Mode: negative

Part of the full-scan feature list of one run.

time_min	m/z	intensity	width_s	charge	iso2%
16.24	543.447	3.3e1	4	-	-
16.25	774.403	3.7e1	4	-	-
16.25	132.866	3.7e1	3	-	-
16.25	201.809	3.5e1	4	-	-
16.25	114.935	1.7e1	5	-	-
16.26	937.648	2.1e1	5	-	-
16.26	671.510	2.0e1	9	-	-
16.27	933.665	3.6e1	10	-	-
16.27	990.585	3.2e1	4	-	-
16.27	946.677	2.2e1	6	-	-
16.27	1023.733	2.1e1	3	-	-
16.27	977.563	1.3e1	6	-	-
16.29	200.857	5.8e1	24	-	-
16.29	485.289	5.6e1	4	1	-
16.29	144.924	3.7e1	13	-	-
16.29	134.863	3.3e1	6	-	-
16.29	123.902	3.3e1	13	-	-
16.29	1040.541	2.1e1	9	-	-
16.29	325.178	2.0e1	6	-	-
16.29	125.871	1.9e1	4	-	-
16.29	176.838	1.6e1	3	-	-
16.29	727.517	3.3e1	9	-	-
16.29	349.242	2.5e1	10	-	-
16.29	135.893	2.4e1	7	-	-
16.29	695.529	2.0e1	6	-	-
16.29	1062.536	1.7e1	5	-	-
16.29	203.829	1.1e1	4	-	-
16.30	1028.549	5.1e1	5	-	-
16.31	406.269	5.4e1	11	-	-
16.31	395.272	2.9e1	3	-	-
16.31	293.182	2.2e1	3	-	-
16.31	781.613	1.9e1	4	-	-
16.31	920.680	1.6e1	7	-	-
16.31	1079.774	1.4e1	3	-	-
16.32	125.900	2.6e1	11	-	-
16.32	805.622	2.3e1	7	-	-
16.32	924.672	1.6e1	4	-	-
16.32	1056.571	1.4e1	5	-	-
16.33	482.329	4.9e1	6	-	-
16.33	991.587	3.4e1	6	-	-
16.33	178.837	1.9e1	5	-	-
16.33	158.849	1.5e1	8	-	-
16.33	114.932	1.2e1	7	-	-
16.34	681.509	3.9e1	4	-	-
16.34	925.698	2.5e1	6	-	-
16.35	795.602	2.5e1	5	-	-
16.35	804.561	1.9e1	5	-	-
16.35	1024.571	1.8e1	7	-	-
16.35	151.878	1.6e1	6	-	-
16.35	939.644	2.5e1	4	-	-
16.37	494.104	4.0e1	10	-	-
16.37	695.509	2.2e1	4	-	-
16.37	381.275	1.3e1	5	-	-
16.38	1042.559	3.1e1	4	-	-
16.38	713.172	2.9e1	8	-	-
16.38	772.404	2.2e1	5	-	-
16.38	716.496	1.6e1	3	-	-
16.39	699.500	5.8e1	6	-	-
16.39	1027.567	4.6e1	6	-	-
16.39	132.867	4.4e1	8	-	-
16.39	698.497	4.2e1	4	-	-
16.40	715.503	3.3e1	8	-	-
16.40	779.626	2.8e1	6	-	-
16.40	811.382	2.5e1	10	-	-
16.40	406.270	4.5e1	3	-	-
16.40	1006.700	3.6e1	3	-	-
16.40	201.806	3.4e1	4	-	-
16.40	872.665	2.7e1	5	-	-
16.40	158.843	1.3e1	4	-	-
16.41	437.335	4.4e1	7	-	-
16.41	1029.552	3.8e1	6	-	-
16.41	482.327	3.2e1	5	-	-
16.41	630.406	2.4e1	4	-	-
16.41	1008.743	2.1e1	8	-	-
16.41	135.892	1.9e1	4	-	-
16.42	831.610	4.6e1	10	-	-
16.42	123.904	3.1e1	19	-	-
16.42	1083.752	2.2e1	4	-	-
16.42	241.792	1.6e1	3	-	-
16.43	727.507	4.0e1	3	-	-
16.43	937.658	2.1e1	5	-	-
16.43	909.660	1.8e1	5	-	-
16.44	1050.767	4.5e1	12	-	-
16.44	424.333	4.5e1	5	-	-
16.44	595.227	3.1e1	6	-	-
16.44	622.174	2.3e1	6	-	-
16.44	1054.542	1.7e1	9	-	-
16.44	1079.782	1.6e1	5	-	-
16.45	479.335	4.7e1	6	-	-
16.45	779.637	2.9e1	3	-	-
16.46	871.658	5.0e1	15	-	-
16.46	808.386	4.3e1	5	-	-
16.46	144.921	3.1e1	3	-	-
16.46	803.531	2.5e1	4	-	-
16.46	136.863	2.5e1	3	-	-
16.46	862.624	1.6e1	5	-	-
16.46	221.843	5.2e1	13	-	-
16.46	990.596	4.0e1	5	-	-
16.46	492.104	3.1e1	4	-	-
16.46	947.678	2.3e1	7	-	-
16.47	700.507	3.1e1	4	-	-
16.47	795.613	3.1e1	10	-	-
16.47	928.676	2.2e1	6	-	-
16.47	1041.545	1.9e1	4	-	-
16.48	875.662	3.7e1	5	-	-
16.48	1078.752	2.4e1	4	-	-
16.49	406.274	4.9e1	13	-	-
16.49	913.666	4.3e1	9	-	-
16.49	453.340	3.1e1	4	-	-
16.49	923.649	3.0e1	5	-	-
16.49	1077.767	2.7e1	3	-	-
16.49	926.671	2.5e1	3	-	-
16.49	805.630	2.3e1	6	-	-
16.50	1005.706	4.8e1	6	1	-
16.50	686.500	4.7e1	4	-	-
16.50	918.677	4.3e1	15	-	-
16.50	701.524	2.5e1	3	-	-
16.50	1043.517	1.6e1	5	-	-
16.51	713.183	3.0e1	11	-	-
16.51	1012.576	2.5e1	4	-	-
16.51	125.903	2.3e1	4	-	-
16.51	794.626	2.0e1	8	-	-
16.51	670.519	5.2e1	4	-	-
16.51	875.692	3.8e1	4	-	-
16.51	527.435	3.5e1	4	-	-
16.51	153.870	3.3e1	12	-	-
16.51	804.560	2.1e1	5	-	-
16.52	423.332	4.4e1	3	-	-
16.52	944.699	2.8e1	4	-	-
16.52	249.150	2.5e1	6	-	-
16.52	869.634	1.7e1	6	-	-
16.52	438.337	1.3e1	5	-	-
16.53	695.465	2.7e1	3	-	-
16.53	141.870	2.4e1	4	-	-
16.53	483.326	2.1e1	3	-	-
16.53	125.927	2.1e1	5	-	-
16.54	1027.545	3.3e1	3	-	-
16.54	801.589	2.6e1	5	-	-
16.54	1134.832	2.4e1	9	-	-
16.55	485.284	4.6e1	10	-	-
16.55	466.337	4.2e1	11	-	-
16.55	1008.762	2.5e1	4	-	-
16.55	682.519	2.4e1	4	-	-
16.56	890.677	4.3e1	4	-	-
16.56	521.349	2.3e1	5	-	-
16.56	615.534	1.7e1	3	-	-
16.57	933.676	5.1e1	3	-	-
16.57	576.187	4.9e1	4	-	-
16.57	1035.743	3.3e1	8	-	-
16.57	612.158	2.7e1	3	-	-
16.57	614.163	4.7e1	3	-	-
16.57	1006.713	4.4e1	6	-	-
16.57	957.688	3.0e1	4	-	-
16.57	293.178	2.7e1	7	-	-
16.57	806.610	2.5e1	6	-	-
16.57	170.830	1.9e1	12	-	-
16.58	846.616	4.4e1	12	-	-
16.58	264.165	2.6e1	9	-	-
16.58	529.427	2.5e1	5	-	-
16.58	976.584	2.1e1	5	-	-
16.59	479.343	5.2e1	4	-	-
16.59	136.864	2.4e1	5	-	-
16.59	920.472	2.2e1	8	-	-
16.59	1061.729	1.7e1	4	-	-
16.60	918.687	5.3e1	4	-	-
16.60	797.597	2.3e1	10	-	-
16.60	492.108	2.2e1	8	-	-
16.60	949.648	2.2e1	3	-	-
16.60	769.566	1.2e1	5	-	-
16.61	787.578	3.3e1	5	-	-
16.61	325.181	3.0e1	5	-	-
16.61	695.510	2.9e1	3	-	-
16.61	863.646	1.7e1	6	-	-
16.62	437.339	5.6e1	7	-	-
16.62	944.710	4.5e1	4	-	-
16.62	994.719	4.2e1	8	1	-
16.62	953.648	2.1e1	5	-	-
16.62	773.556	4.2e1	3	-	-
16.62	951.661	2.4e1	5	-	-
16.62	957.719	2.3e1	4	-	-
16.62	796.606	2.3e1	8	-	-
16.62	876.666	1.9e1	3	-	-
16.62	1024.721	1.5e1	4	-	-
16.63	914.669	4.3e1	15	-	-
16.63	700.506	3.3e1	3	-	-
16.63	898.673	3.1e1	13	-	-
16.63	482.336	2.7e1	8	-	-
16.63	782.629	1.9e1	3	-	-
16.64	993.724	5.1e1	8	-	-
16.64	881.644	2.3e1	6	-	-
16.64	507.349	2.0e1	7	-	-
16.65	937.678	3.7e1	4	-	-
16.65	790.578	3.2e1	4	-	-
16.65	1063.772	3.1e1	6	1	-
16.65	339.199	1.7e1	6	-	-
16.66	795.610	4.7e1	6	-	-
16.66	846.602	4.1e1	10	-	-
16.66	349.235	3.5e1	6	-	-
16.66	510.351	2.8e1	6	-	-
16.66	909.667	2.2e1	4	-	-
